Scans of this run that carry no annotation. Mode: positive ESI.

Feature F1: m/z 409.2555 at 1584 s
strong (>30%): 140.965 149.052 184.072 197.049 199.042 213.003 225.139 228.211 242.923 257.894 265.127 305.167 314.860 326.254 327.877 340.853 350.712 361.151 368.189 371.363 389.871 390.138 390.284 407.247 409.254
medium (5-30%): 108.043 126.055 162.960 248.899 334.857 336.876 355.133 363.108 369.377 374.336 384.170

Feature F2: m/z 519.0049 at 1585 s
strong (>30%): 105.072 159.993 177.163 212.098 222.981 231.135 237.989 254.049 275.004 324.235 350.251 361.128 395.187 405.798 440.347 449.282 455.098 455.140 461.275 465.909 466.548 473.253 485.498 486.809 490.232 490.441 490.736 494.232 498.485 499.036 499.503 502.477 503.150 507.484 508.034 517.156

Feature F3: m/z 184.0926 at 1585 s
strong (>30%): 124.974 133.978
medium (5-30%): 97.959 97.975 100.932 104.958 106.966 107.960 115.968 118.935 120.956 122.955 128.941 129.023 134.981 136.944 142.985 143.987 153.968 154.962 156.958 156.983 157.947 158.032 159.983 164.117 166.958 167.086 169.139 170.092 172.080 177.969 180.899

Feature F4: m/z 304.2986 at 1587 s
strong (>30%): 304.300
medium (5-30%): 107.082 131.087 144.058 151.035 151.135 173.073 182.124 191.106 209.013 212.234 219.873 226.041 226.098 227.902 233.895 239.947 243.134 247.020 251.911 256.926 261.187 267.135 267.164 272.923 275.047 276.133 276.924 277.904 284.293 289.068 291.311 291.858 297.186 298.175 299.151

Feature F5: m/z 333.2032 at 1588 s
strong (>30%): 109.098 110.971 112.905 121.101 124.992 149.130 167.076 177.094 186.004 195.083 215.039 221.232 222.073 245.079 245.179 249.778 254.138 258.897 265.863 268.089 272.024 272.070 279.086 287.684 290.067 300.249 300.925 300.973 309.914 312.924 328.907 330.891 331.303 333.205
medium (5-30%): 124.049 307.063

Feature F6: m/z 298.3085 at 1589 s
strong (>30%): 107.147 137.053 144.101 145.027 148.085 151.042 161.049 170.905 178.014 180.921 194.908 198.128 201.076 212.926 214.921 224.093 230.933 232.122 237.044 242.075 243.994 248.941 250.935 256.891 256.914 258.082 263.907 266.098 267.064 268.916 272.940 282.053 282.241 282.910 285.065 298.312

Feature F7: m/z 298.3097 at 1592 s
strong (>30%): 158.926 230.938 282.051 298.311
medium (5-30%): 100.105 120.022 133.098 145.041 171.100 173.057 180.929 194.905 196.926 209.033 213.973 214.924 216.890 216.919 221.087 232.925 235.076 243.913 248.940 250.951 252.034 252.903 257.249 258.926 259.064 264.221 272.960 275.271 276.914 278.903 281.917 283.201

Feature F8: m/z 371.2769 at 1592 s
strong (>30%): 119.089 129.093 134.942 159.129 180.961 184.118 192.891 215.101 243.953 253.169 276.173 278.156 287.097 293.904 297.200 302.044 309.046 310.334 314.923 320.040 323.161 325.881 326.053 328.201 336.858 346.857 349.161 353.216 353.266 354.080 354.889 360.169 362.180 368.280 369.359 371.282

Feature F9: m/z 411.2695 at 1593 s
strong (>30%): 411.269
medium (5-30%): 167.063 180.955 187.014 212.985 226.915 243.091 257.112 260.924 277.222 285.028 304.222 305.897 315.110 316.857 322.211 341.239 349.060 351.857 352.200 354.885 358.055 367.037 368.185 368.869 368.945 369.239 369.859 378.186 389.897 390.354 393.358 405.157 405.369 409.150 409.253

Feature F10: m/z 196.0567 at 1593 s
strong (>30%): 133.064 145.960 147.031 156.962 174.974 175.958 179.986 183.083
medium (5-30%): 65.094 114.954 118.034 120.948 129.074 134.940 137.146 138.954 140.974 146.020 154.942 155.016 163.965 167.032 167.941 168.067 169.087 170.964 175.088 175.973 176.986 179.945 180.947 184.091 189.050

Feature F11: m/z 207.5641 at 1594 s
strong (>30%): 69.877 117.017 117.139 120.952 122.948 123.899 129.011 131.005 135.982 137.016 144.061 148.996 154.027 155.112 156.973 161.031 163.049 164.102 165.021 167.058 174.978 178.051 184.091 184.972 185.942 187.055 187.140 194.994 196.059 196.106 201.962 202.975 205.061

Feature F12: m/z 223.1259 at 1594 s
strong (>30%): 121.015 129.060 143.963 152.951 154.131 154.951 156.981 160.026 165.003 173.924 176.092 184.968 188.009 193.926 196.031 198.050 201.110 202.953 203.030 204.025 204.116 207.982 209.960 211.123 212.031 212.130 212.150 213.101 214.122 215.124 223.128
medium (5-30%): 145.032 149.052 176.972 184.088 205.118

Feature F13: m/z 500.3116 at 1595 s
strong (>30%): 261.028 335.028 481.227 490.230 490.732 491.236 500.310
medium (5-30%): 104.109 109.995 118.835 127.037 133.107 158.999 167.066 191.188 194.995 201.005 219.023 221.040 242.174 259.967 262.034 279.040 353.043 358.838 381.065 384.186 402.076 405.352 413.058 414.057 423.354 442.667 459.197 470.177 491.736

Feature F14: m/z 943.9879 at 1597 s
strong (>30%): 943.993
medium (5-30%): 109.100 149.071 198.106 209.079 230.129 311.182 315.114 362.085 400.212 409.219 423.365 460.327 484.202 502.200 508.805 548.725 584.133 596.479 605.382 607.424 618.984 619.157 681.225 685.098 719.301 751.254 769.445 779.675 816.623 836.465 850.704 864.269 921.120 930.336 941.422

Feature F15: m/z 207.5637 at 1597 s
strong (>30%): 107.018 125.988 148.116 151.040 160.026 160.091 160.986 166.960 167.032 170.963 174.994 175.995 179.066 181.032 182.089 184.029 184.969 192.141 193.969 195.113 196.055 205.061 205.138
medium (5-30%): 109.067 123.079 134.954 135.019 161.036 162.007 167.050 173.120 175.032 187.050 193.948 196.143

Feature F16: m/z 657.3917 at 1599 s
strong (>30%): 147.118 339.120 351.652 380.650 482.376 517.238 518.773 592.048 657.393
medium (5-30%): 156.075 178.837 187.063 215.069 220.177 284.089 340.128 348.849 351.208 394.993 419.217 481.373 483.365 497.846 500.926 502.209 537.070 551.253 561.164 563.423 569.758 578.737 595.416 637.142 639.222 654.300 654.890

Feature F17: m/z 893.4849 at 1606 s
strong (>30%): 423.362 424.360 567.410 568.404 725.419
medium (5-30%): 149.122 175.146 177.126 177.166 201.170 204.179 215.181 217.168 229.198 245.216 247.209 269.223 349.176 407.354 423.426 537.351 537.390 549.373 551.393 581.377 585.424 601.401 639.428 658.866 663.146 743.446 744.453 762.459 764.884 840.167 890.484

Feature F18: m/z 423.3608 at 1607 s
strong (>30%): 161.132 167.058 187.148 189.165 207.168 210.996 218.987 240.092 263.083 291.003 317.168 320.859 345.140 362.199 369.882 387.855 398.674 413.027 418.692
medium (5-30%): 156.976 174.092 177.171 238.987 245.868 264.085 268.085 309.088 312.848 341.157 349.172 352.656 359.151 381.163 393.193 403.194 419.168

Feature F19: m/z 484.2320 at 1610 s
strong (>30%): 231.018 305.019 428.843 446.862 475.225 475.728
medium (5-30%): 111.080 127.038 145.051 149.132 172.971 182.094 185.113 227.184 243.119 253.087 271.109 289.251 300.149 313.274 322.657 385.165 403.194 406.094 424.405 440.185 442.144 444.166 453.474 457.817 462.174 464.047 464.797 465.286 471.683 476.236

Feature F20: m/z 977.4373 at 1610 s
strong (>30%): 617.436 677.674 713.385 861.949 918.563 937.467 977.435
medium (5-30%): 140.043 147.111 165.128 207.065 233.005 305.016 329.052 345.140 365.043 381.202 423.361 542.231 599.490 614.184 712.378 721.399 754.381 757.466 800.384 817.407 818.446 835.423 895.489 916.876 929.815 931.447 934.996 937.459 967.465

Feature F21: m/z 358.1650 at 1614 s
strong (>30%): 242.914 264.266 328.882 339.110 358.163
medium (5-30%): 93.071 117.068 152.022 159.121 176.079 176.975 189.085 191.029 205.046 207.068 232.853 236.910 243.208 268.082 277.954 278.233 290.114 295.044 298.803 309.256 325.002 328.168 331.908 333.065 336.887 338.185 339.874 340.232 345.883 356.190 356.241

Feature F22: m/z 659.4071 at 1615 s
strong (>30%): 142.084 145.048 175.091 181.084 201.008 260.131 265.010 265.270 279.039 347.150 398.924 423.107 441.199 449.021 479.230 485.332 488.426 504.784 529.075 543.552 554.260 567.278 585.918 591.854 593.234 600.157 611.225 611.313 621.198 625.747 631.142 635.286 640.314 647.293 650.658 657.406

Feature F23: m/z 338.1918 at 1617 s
strong (>30%): 123.114 224.063 260.914 281.248 309.151 338.193
medium (5-30%): 147.123 157.031 175.036 177.012 188.071 193.187 210.141 226.098 233.083 237.054 245.098 251.895 258.889 259.906 265.095 273.124 277.908 281.884 290.894 291.152 299.894 300.873 306.906 307.890 309.245 312.876 322.240 323.219 325.170 335.961

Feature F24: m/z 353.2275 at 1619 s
strong (>30%): 353.230
medium (5-30%): 174.131 185.126 195.908 221.921 224.080 228.978 230.935 239.011 240.918 265.085 269.915 278.010 282.081 284.853 291.899 293.897 299.898 300.921 303.141 305.910 306.913 307.132 311.133 313.206 324.883 326.074 330.885 331.879 334.904 336.252 336.885 338.865 338.890 351.148 351.207

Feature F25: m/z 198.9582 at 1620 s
strong (>30%): 106.994 122.052 134.045 134.945 138.959 141.068 151.069 152.955 156.962 157.980 158.961 161.959 165.059 166.945 174.979 175.955 175.987 176.980 184.102 184.963 193.967 194.908
medium (5-30%): 113.093 128.952 131.080 139.998 148.974 154.961 157.999 167.079 169.036 172.973 175.067 181.992 186.099 192.989

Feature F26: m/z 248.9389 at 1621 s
strong (>30%): 118.950 122.037 128.024 132.045 136.946 141.054 149.086 150.183 150.976 155.085 164.922 168.935 171.111 172.947 177.107 178.925 180.950 180.993 185.126 187.036 191.942 200.948 209.096 209.945 210.935 212.144 212.924 213.081 214.913 221.155 228.924 229.080 238.931 243.097 245.949 247.129

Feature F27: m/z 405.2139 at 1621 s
strong (>30%): 246.173 270.985 287.104 314.683 314.905 338.708 352.887 380.103 380.172 381.104 396.679 405.213
medium (5-30%): 133.066 155.080 159.119 163.016 219.118 232.929 273.180 282.860 286.030 288.869 301.018 303.037 306.875 308.225 327.031 332.165 344.870 354.069 358.405 364.910 368.872 370.992 377.888 387.154

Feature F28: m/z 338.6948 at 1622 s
strong (>30%): 104.071 109.062 109.922 192.083 193.085 195.010 223.064 237.881 243.162 257.140 272.907 276.900 281.246 285.996 292.899 296.183 297.910 299.202 299.898 300.053 302.041 302.909 303.033 308.908 310.250 314.070 314.904 316.673 317.948 318.899 319.191 321.230 329.882 337.044

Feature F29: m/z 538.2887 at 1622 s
strong (>30%): 105.115 184.070 373.167 490.035 498.493 498.992 500.971 507.497 509.999 536.335 538.292
medium (5-30%): 129.059 157.108 195.044 198.988 222.132 324.891 330.019 376.922 387.275 417.342 423.115 442.499 442.809 463.811 479.228 480.460 480.490 487.081 498.610 507.984 510.997 515.674 516.490 518.990 525.166

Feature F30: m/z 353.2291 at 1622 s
strong (>30%): 82.878 194.910 195.077 200.884 206.067 212.243 219.121 238.904 241.880 255.094 257.092 272.927 277.941 281.150 296.224 299.199 303.200 310.853 311.116 313.714 314.842 328.190 331.173 333.123 335.090 338.887 341.675 351.221 353.229
medium (5-30%): 216.079 225.927 274.216 276.150 289.207 290.897 343.055

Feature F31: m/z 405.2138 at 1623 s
strong (>30%): 102.956 110.975 117.064 171.118 180.135 193.115 239.024 246.985 262.926 264.900 305.187 307.091 312.682 313.143 322.161 323.222 330.865 335.665 338.689 344.040 348.384 351.879 352.207 361.147 364.234 365.123 366.348 382.899 393.173 405.211
medium (5-30%): 233.023 267.151 275.057 339.224 358.122 358.408

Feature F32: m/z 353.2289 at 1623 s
strong (>30%): 204.048 277.215 288.903 351.210 353.230
medium (5-30%): 71.941 119.052 181.984 194.905 203.066 227.092 257.871 259.929 267.038 270.919 276.166 276.272 300.980 302.248 304.153 311.144 314.920 319.169 320.044 321.373 326.042 329.882 330.366 332.888 333.173 336.208 338.356 340.375 343.107 350.746 351.177

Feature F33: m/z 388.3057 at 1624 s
strong (>30%): 129.092 132.061 136.923 140.924 172.939 193.066 194.037 196.243 201.186 264.861 275.232 278.126 299.891 323.126 325.073 332.852 334.861 336.884 338.210 339.396 340.878 341.117 341.370 350.861 353.182 359.139 359.868 364.920 369.197 372.019 377.146 386.036 388.304
medium (5-30%): 47.013 285.109 336.922

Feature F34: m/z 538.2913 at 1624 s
strong (>30%): 489.487 498.492 507.495 509.999 536.329
medium (5-30%): 150.974 170.999 177.089 177.168 184.073 191.020 207.071 243.022 287.057 349.179 351.189 375.079 411.826 412.020 412.811 422.856 424.970 435.199 442.493 475.540 489.918 491.057 494.842 501.492 504.820 508.500 510.098 513.337 516.528 521.512 538.287

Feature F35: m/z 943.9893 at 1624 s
strong (>30%): 333.217 943.991
medium (5-30%): 104.102 148.043 179.122 185.102 196.962 211.146 219.039 227.146 254.151 271.139 341.238 373.086 385.176 410.261 423.365 433.156 458.166 511.212 521.303 523.285 617.149 621.019 646.094 678.269 713.365 765.505 796.671 820.646 825.599 878.983 884.778 891.921 897.942 910.502

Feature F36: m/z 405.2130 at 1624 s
strong (>30%): 405.213
medium (5-30%): 158.820 192.124 194.067 211.100 233.004 249.923 259.948 261.059 264.276 280.850 290.914 297.135 302.089 313.133 316.146 322.147 323.140 327.873 336.887 337.030 337.896 343.866 344.885 348.863 361.193 362.854 365.948 368.868 381.862 386.364 387.264 389.098 402.168 403.186 403.257

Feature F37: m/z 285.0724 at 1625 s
strong (>30%): 242.905 285.076
medium (5-30%): 47.926 104.108 109.104 152.965 156.055 166.047 175.009 183.118 184.075 188.108 193.013 198.935 200.892 223.959 224.891 225.017 227.905 240.265 242.053 244.098 247.207 250.049 251.141 251.920 257.185 259.922 260.128 260.914 265.133 268.753 271.064 283.308

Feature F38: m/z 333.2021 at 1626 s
strong (>30%): 331.192 333.202
medium (5-30%): 95.885 123.076 131.002 135.005 136.930 142.843 162.133 165.127 178.080 179.063 227.077 237.955 243.866 247.101 253.093 261.882 268.111 276.699 281.063 286.006 288.896 289.948 295.232 297.083 299.901 300.925 308.920 309.046 311.031 313.280 315.926 316.202 330.883 331.146

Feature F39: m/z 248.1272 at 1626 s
strong (>30%): 116.943 154.956 195.133 203.940 204.067 208.128 209.951 212.136 212.916 217.112 219.094 221.143 233.108 234.110 248.129
medium (5-30%): 95.096 111.986 132.093 150.086 159.136 162.057 166.162 173.935 174.091 182.873 182.925 194.135 202.087 203.092 204.042 205.068 205.135 213.148 228.100 231.928 240.931

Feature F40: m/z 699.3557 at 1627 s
strong (>30%): 439.344 699.359
medium (5-30%): 333.203 347.102 382.328 405.349 408.217 408.905 426.090 426.201 429.332 463.169 479.072 480.061 528.860 534.777 537.309 541.305 559.178 560.410 569.065 601.273 605.847 606.753 607.713 624.051 647.151 657.260 668.710 677.368 677.829 681.256 689.624 691.375 697.171 697.313

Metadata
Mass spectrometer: maXis
Study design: Mass spectrometry of mouse samples from a maternal immune stimulation model of autism. Samples cover feces, intestine, cecum, brain and serum, plus plant feed and control runs.
Run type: medium control
Material: plant feed
Dose: 10 mg per 100 uL
Data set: Autism MIA mouse model 20140808
